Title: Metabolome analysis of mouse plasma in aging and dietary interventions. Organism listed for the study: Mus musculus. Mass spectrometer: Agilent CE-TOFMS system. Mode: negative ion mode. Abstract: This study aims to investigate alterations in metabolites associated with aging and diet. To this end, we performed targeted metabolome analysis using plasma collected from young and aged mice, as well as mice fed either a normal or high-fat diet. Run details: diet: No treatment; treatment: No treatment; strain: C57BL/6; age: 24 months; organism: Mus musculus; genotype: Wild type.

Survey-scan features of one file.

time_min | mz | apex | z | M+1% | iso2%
16.69 | 61.537 | 1.8e3 | - | - | -
16.70 | 92.163 | 4.2e3 | - | - | -
16.70 | 92.337 | 2.4e3 | - | - | -
16.70 | 61.628 | 1.7e3 | - | - | -
16.70 | 194.989 | 1.6e3 | - | - | -
16.70 | 194.104 | 1.6e3 | - | - | -
16.71 | 120.601 | 3.8e3 | - | - | -
16.72 | 89.022 | 1.5e3 | - | - | -
16.73 | 144.997 | 1.5e3 | - | - | -
16.74 | 58.647 | 4.0e3 | - | - | -
16.74 | 61.555 | 1.8e3 | - | - | -
16.75 | 61.483 | 1.8e3 | - | - | -
16.77 | 118.364 | 2.1e3 | - | - | -
16.79 | 144.991 | 1.6e3 | - | - | -
16.80 | 121.901 | 1.4e3 | - | - | -
16.81 | 92.148 | 8.1e3 | - | - | -
16.81 | 60.189 | 6.9e3 | - | - | -
16.81 | 146.045 | 5.1e3 | - | - | -
16.81 | 121.292 | 2.3e3 | - | - | -
16.81 | 121.343 | 2.2e3 | - | - | -
16.81 | 61.839 | 1.6e3 | - | - | -
16.81 | 61.885 | 1.5e3 | - | - | -
16.82 | 60.149 | 7.6e3 | - | - | -
16.82 | 120.512 | 4.2e3 | - | - | -
16.82 | 120.716 | 3.2e3 | - | - | -
16.82 | 120.806 | 3.2e3 | - | - | -
16.82 | 61.821 | 1.5e3 | - | - | -
16.83 | 118.199 | 2.1e3 | - | - | -
16.83 | 121.645 | 1.8e3 | - | - | -
16.84 | 60.293 | 5.8e3 | - | - | -
16.86 | 149.047 | 6.6e3 | - | - | -
16.87 | 60.122 | 9.2e3 | - | - | -
16.87 | 60.167 | 7.4e3 | - | - | -
16.87 | 73.029 | 1.4e3 | - | - | -
16.89 | 59.842 | 9.6e3 | - | - | -
16.89 | 118.642 | 1.9e3 | - | - | -
16.89 | 92.471 | 1.6e3 | - | - | -
16.91 | 123.990 | 2.2e3 | - | - | -
16.91 | 118.909 | 2.0e3 | - | - | -
16.91 | 77.023 | 1.6e3 | - | - | -
16.91 | 144.997 | 1.5e3 | - | - | -
16.91 | 96.974 | 1.4e3 | - | - | -
16.92 | 60.185 | 7.1e3 | - | - | -
16.92 | 60.519 | 4.2e3 | - | - | -
16.92 | 137.049 | 1.8e3 | - | - | -
16.93 | 120.174 | 7.9e3 | - | - | -
16.93 | 92.337 | 2.5e3 | - | - | -
16.93 | 92.427 | 2.0e3 | - | - | -
16.95 | 92.315 | 2.5e3 | - | - | -
16.95 | 61.350 | 2.1e3 | - | - | -
16.95 | 121.484 | 1.9e3 | - | - | -
16.95 | 194.985 | 1.5e3 | - | - | -
16.96 | 92.148 | 7.3e3 | - | - | -
16.96 | 122.048 | 3.0e3 | - | - | -
16.96 | 118.326 | 2.3e3 | - | - | -
16.96 | 118.965 | 1.8e3 | - | - | -
16.99 | 61.091 | 3.2e3 | - | - | -
16.99 | 121.138 | 2.9e3 | - | - | -
17.00 | 155.005 | 1.7e3 | - | - | -
17.01 | 60.619 | 3.6e3 | - | - | -
17.01 | 118.928 | 1.9e3 | - | - | -
17.02 | 118.123 | 2.1e3 | - | - | -
17.04 | 59.955 | 7.6e3 | - | - | -
17.04 | 89.022 | 1.6e3 | - | - | -
17.04 | 61.720 | 1.5e3 | - | - | -
17.05 | 61.286 | 2.2e3 | - | - | -
17.08 | 119.886 | 8.3e3 | - | - | -
17.08 | 92.449 | 1.9e3 | - | - | -
17.10 | 58.884 | 4.1e3 | - | - | -
17.11 | 60.149 | 7.2e3 | - | - | -
17.13 | 120.716 | 3.3e3 | - | - | -
17.13 | 196.047 | 2.2e3 | - | - | -
17.13 | 118.965 | 1.9e3 | - | - | -
17.13 | 61.894 | 1.4e3 | - | - | -
17.14 | 92.370 | 2.2e3 | - | - | -
17.14 | 61.916 | 1.4e3 | - | - | -
17.15 | 59.834 | 9.7e3 | - | - | -
17.15 | 118.909 | 1.7e3 | - | - | -
17.15 | 61.793 | 1.5e3 | - | - | -
17.16 | 195.053 | 3.3e3 | - | - | -
17.18 | 120.333 | 5.3e3 | - | - | -
17.18 | 389.106 | 2.7e3 | - | - | -
17.18 | 121.356 | 2.1e3 | - | - | -
17.18 | 118.591 | 1.9e3 | - | - | -
17.18 | 194.989 | 1.6e3 | - | - | -
17.19 | 58.635 | 3.8e3 | - | - | -
17.19 | 122.976 | 3.4e3 | - | - | -
17.19 | 61.163 | 2.6e3 | - | - | -
17.19 | 155.001 | 1.5e3 | - | - | -
17.20 | 60.113 | 8.8e3 | - | - | -
17.20 | 92.315 | 2.6e3 | - | - | -
17.21 | 256.050 | 2.3e3 | - | - | -
17.21 | 118.877 | 1.8e3 | - | - | -
17.21 | 61.620 | 1.6e3 | - | - | -
17.23 | 120.582 | 3.9e3 | - | - | -
17.23 | 122.048 | 3.1e3 | - | - | -
17.23 | 61.191 | 2.4e3 | - | - | -
17.23 | 118.934 | 2.0e3 | - | - | -
17.24 | 118.085 | 2.0e3 | - | - | -
17.24 | 121.818 | 1.5e3 | - | - | -
17.25 | 59.730 | 1.2e4 | - | - | -
17.25 | 60.606 | 3.9e3 | - | - | -
17.26 | 118.478 | 2.0e3 | - | - | -
17.26 | 124.036 | 1.4e3 | - | - | -
17.28 | 58.942 | 4.5e3 | - | - | -
17.28 | 60.520 | 4.2e3 | - | - | -
17.29 | 58.514 | 2.7e3 | - | - | -
17.29 | 118.929 | 1.9e3 | - | - | -
17.29 | 155.005 | 1.4e3 | - | - | -
17.30 | 61.378 | 2.1e3 | - | - | -
17.30 | 61.537 | 1.8e3 | - | - | -
17.30 | 123.991 | 1.7e3 | - | - | -
17.31 | 92.148 | 7.7e3 | - | - | -
17.31 | 118.756 | 1.7e3 | - | - | -
17.31 | 144.992 | 1.6e3 | - | - | -
17.33 | 60.664 | 3.4e3 | - | - | -
17.33 | 61.246 | 2.3e3 | - | - | -
17.34 | 121.767 | 1.7e3 | - | - | -
17.35 | 58.617 | 3.8e3 | - | - | -
17.35 | 120.857 | 3.0e3 | - | - | -
17.35 | 61.337 | 2.0e3 | - | - | -
17.36 | 60.266 | 5.6e3 | - | - | -
17.36 | 118.300 | 2.2e3 | - | - | -
17.38 | 58.812 | 4.3e3 | - | - | -
17.38 | 60.483 | 4.1e3 | - | - | -
17.38 | 120.742 | 3.3e3 | - | - | -
17.38 | 92.365 | 2.3e3 | - | - | -
17.39 | 123.991 | 1.9e3 | - | - | -
17.40 | 61.091 | 3.4e3 | - | - | -
17.40 | 118.604 | 1.9e3 | - | - | -
17.41 | 61.218 | 2.3e3 | - | - | -
17.42 | 121.196 | 2.7e3 | - | - | -
17.42 | 89.023 | 1.7e3 | - | - | -
17.43 | 118.477 | 2.1e3 | - | - | -
17.43 | 144.992 | 1.7e3 | - | - | -
17.44 | 60.089 | 1.1e4 | - | - | -
17.44 | 61.163 | 2.5e3 | - | - | -
17.44 | 178.059 | 1.5e3 | - | - | -
17.45 | 60.185 | 7.1e3 | - | - | -
17.45 | 60.900 | 2.6e3 | - | - | -
17.45 | 194.989 | 1.4e3 | - | - | -
17.46 | 61.364 | 2.2e3 | - | - | -
17.48 | 118.073 | 2.1e3 | - | - | -
17.49 | 92.192 | 3.9e3 | - | - | -
17.49 | 92.521 | 1.6e3 | - | - | -
17.50 | 60.492 | 4.2e3 | - | - | -
17.50 | 137.044 | 1.6e3 | - | - | -
17.50 | 121.857 | 1.4e3 | - | - | -
17.51 | 60.284 | 5.8e3 | - | - | -
17.51 | 60.714 | 3.2e3 | - | - | -
17.52 | 58.911 | 4.2e3 | - | - | -
17.52 | 61.155 | 2.4e3 | - | - | -
17.52 | 666.025 | 1.8e3 | - | - | -
17.52 | 61.857 | 1.5e3 | - | - | -
17.53 | 119.938 | 7.7e3 | - | - | -
17.53 | 118.579 | 2.0e3 | - | - | -
17.53 | 121.491 | 1.9e3 | - | - | -
17.54 | 60.113 | 9.2e3 | - | - | -
17.54 | 696.026 | 1.5e3 | - | - | -
17.55 | 60.208 | 6.6e3 | - | - | -
17.55 | 73.030 | 1.5e3 | - | - | -
17.57 | 120.211 | 8.1e3 | - | - | -
17.57 | 60.614 | 3.6e3 | - | - | -
17.58 | 60.556 | 3.7e3 | - | - | -
17.58 | 92.416 | 2.1e3 | - | - | -
17.59 | 682.022 | 2.4e3 | - | - | -
17.59 | 61.679 | 1.7e3 | - | - | -
17.60 | 92.583 | 1.4e3 | - | - | -
17.61 | 60.257 | 6.0e3 | - | - | -
17.61 | 60.737 | 3.2e3 | - | - | -
17.61 | 60.927 | 2.7e3 | - | - | -
17.62 | 120.972 | 2.7e3 | - | - | -
17.62 | 118.503 | 2.0e3 | - | - | -
17.63 | 120.244 | 6.3e3 | - | - | -
17.63 | 60.317 | 5.6e3 | - | - | -
17.64 | 60.122 | 8.8e3 | - | - | -
17.64 | 58.947 | 4.6e3 | - | - | -
17.65 | 123.991 | 1.9e3 | - | - | -
17.65 | 106.019 | 1.7e3 | - | - | -
17.67 | 120.174 | 8.5e3 | - | - | -
17.68 | 59.843 | 9.4e3 | - | - | -
17.68 | 120.563 | 3.9e3 | - | - | -
17.68 | 118.326 | 2.2e3 | - | - | -
17.69 | 61.127 | 2.7e3 | - | - | -
17.70 | 92.192 | 3.9e3 | - | - | -
17.71 | 58.723 | 4.2e3 | - | - | -
17.71 | 92.214 | 3.3e3 | - | - | -
17.71 | 60.746 | 3.1e3 | - | - | -
17.71 | 58.534 | 3.1e3 | - | - | -
17.72 | 92.347 | 2.7e3 | - | - | -
17.72 | 61.647 | 1.6e3 | - | - | -
17.72 | 61.834 | 1.5e3 | - | - | -
17.73 | 121.138 | 3.1e3 | - | - | -
17.73 | 62.033 | 2.5e3 | - | - | -
17.73 | 91.035 | 2.2e3 | - | - | -
17.74 | 60.167 | 7.4e3 | - | - | -
17.74 | 60.809 | 3.0e3 | - | - | -
17.74 | 121.549 | 1.9e3 | - | - | -
17.75 | 119.874 | 8.8e3 | - | - | -
17.75 | 118.181 | 2.2e3 | - | - | -
